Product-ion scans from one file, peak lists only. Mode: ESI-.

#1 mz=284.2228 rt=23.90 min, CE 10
Dominant [above 60% of base peak] at m/z 284.2226.
Trace [below 5%] at m/z 74.0245.

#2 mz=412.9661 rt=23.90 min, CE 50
Dominant [above 60% of base peak] at m/z 168.9893,118.9926.
Major [25-60%] at m/z 96.9603.
Minor [5-25%] at m/z 218.9861,83.9310.
Trace [below 5%] at m/z 236.0750,283.2641,68.9957,195.0660,99.9256,169.9922,163.1128,101.9415,79.9572,59.0139.

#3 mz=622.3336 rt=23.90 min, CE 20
Dominant [above 60% of base peak] at m/z 112.9856.
Trace [below 5%] at m/z 171.1026.

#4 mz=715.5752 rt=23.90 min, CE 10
Dominant [above 60% of base peak] at m/z 715.5745.

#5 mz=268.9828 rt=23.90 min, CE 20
Dominant [above 60% of base peak] at m/z 268.9828.
Major [25-60%] at m/z 118.9926.
Minor [5-25%] at m/z 126.9050.
Trace [below 5%] at m/z 224.1372,59.0138.

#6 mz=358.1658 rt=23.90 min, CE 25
Dominant [above 60% of base peak] at m/z 358.1655.
Trace [below 5%] at m/z 340.1550.

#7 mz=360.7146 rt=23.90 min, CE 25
Dominant [above 60% of base peak] at m/z 360.7141.
Minor [5-25%] at m/z 126.9043.
Trace [below 5%] at m/z 317.2482,343.2274,317.1750.

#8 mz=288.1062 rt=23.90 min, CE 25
Dominant [above 60% of base peak] at m/z 288.1060.
Trace [below 5%] at m/z 287.2225.

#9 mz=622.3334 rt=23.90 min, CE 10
Dominant [above 60% of base peak] at m/z 112.9855.
Trace [below 5%] at m/z 622.3343.

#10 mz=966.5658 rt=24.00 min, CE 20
Dominant [above 60% of base peak] at m/z 112.9841.
Minor [5-25%] at m/z 180.9716.

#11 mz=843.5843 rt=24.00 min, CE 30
Dominant [above 60% of base peak] at m/z 112.9866.
Minor [5-25%] at m/z 305.2499,303.2337,168.0440,279.2337.
Trace [below 5%] at m/z 281.2495,306.2525,304.2371,269.2493.

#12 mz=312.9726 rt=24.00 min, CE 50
Dominant [above 60% of base peak] at m/z 118.9925.
Major [25-60%] at m/z 295.2278,251.2378.
Minor [5-25%] at m/z 68.9958,233.0185,183.0119,126.9049,184.0150,96.9601,91.0221.
Trace [below 5%] at m/z 93.0013,185.0076,232.0245,74.9906,57.0345,79.9571.

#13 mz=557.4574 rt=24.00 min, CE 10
Dominant [above 60% of base peak] at m/z 557.4565.
Trace [below 5%] at m/z 556.4443,557.3747,557.1611.

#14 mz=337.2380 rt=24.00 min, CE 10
Dominant [above 60% of base peak] at m/z 337.2378.
Trace [below 5%] at m/z 293.2480.

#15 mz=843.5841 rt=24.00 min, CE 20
Dominant [above 60% of base peak] at m/z 112.9865.
Trace [below 5%] at m/z 305.2493.

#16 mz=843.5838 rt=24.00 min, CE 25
Dominant [above 60% of base peak] at m/z 112.9865.
Minor [5-25%] at m/z 305.2493,303.2335,279.2336.
Trace [below 5%] at m/z 269.2492,306.2525.

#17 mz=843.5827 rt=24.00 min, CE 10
Dominant [above 60% of base peak] at m/z 112.9851.
Minor [5-25%] at m/z 843.5835.

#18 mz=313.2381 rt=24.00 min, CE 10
Dominant [above 60% of base peak] at m/z 313.2379.
Trace [below 5%] at m/z 268.9826.

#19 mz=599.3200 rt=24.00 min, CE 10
Dominant [above 60% of base peak] at m/z 599.3191.
Trace [below 5%] at m/z 277.1440,278.1473.

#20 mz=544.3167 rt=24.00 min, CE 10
Dominant [above 60% of base peak] at m/z 494.3243,544.3159.
Minor [5-25%] at m/z 495.3274.
Trace [below 5%] at m/z 492.3443.

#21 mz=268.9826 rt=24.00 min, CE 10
Dominant [above 60% of base peak] at m/z 268.9825.
Trace [below 5%] at m/z 118.9924,246.9807.

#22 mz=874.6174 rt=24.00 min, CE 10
Dominant [above 60% of base peak] at m/z 89.0232,874.6164.
Major [25-60%] at m/z 116.9273.
Minor [5-25%] at m/z 367.1571,112.9844,174.9547.
Trace [below 5%] at m/z 770.5688,365.2301.

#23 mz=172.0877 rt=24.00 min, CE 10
Dominant [above 60% of base peak] at m/z 172.0877.
Trace [below 5%] at m/z 156.0564.

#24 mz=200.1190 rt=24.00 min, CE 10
Dominant [above 60% of base peak] at m/z 200.1190.
Trace [below 5%] at m/z 199.1336.

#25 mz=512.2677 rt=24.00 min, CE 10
Dominant [above 60% of base peak] at m/z 512.2673.

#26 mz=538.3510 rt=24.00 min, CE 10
Dominant [above 60% of base peak] at m/z 538.3502,478.3294.
Minor [5-25%] at m/z 479.3328.

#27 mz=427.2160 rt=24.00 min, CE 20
Dominant [above 60% of base peak] at m/z 427.2156.
Trace [below 5%] at m/z 268.9830.

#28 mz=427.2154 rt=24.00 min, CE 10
Dominant [above 60% of base peak] at m/z 427.2151.
Trace [below 5%] at m/z 427.3052,426.9680,426.3297,426.2940.

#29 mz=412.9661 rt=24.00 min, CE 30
Dominant [above 60% of base peak] at m/z 168.9890.
Minor [5-25%] at m/z 218.9859,118.9922.
Trace [below 5%] at m/z 277.1443,368.9762,154.9997,152.9954.

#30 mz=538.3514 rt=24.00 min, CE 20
Dominant [above 60% of base peak] at m/z 478.3298.
Minor [5-25%] at m/z 479.3332.

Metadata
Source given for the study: Homo sapiens
Data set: Recurrent unidentified spectra of human plasma (consensus spectra)
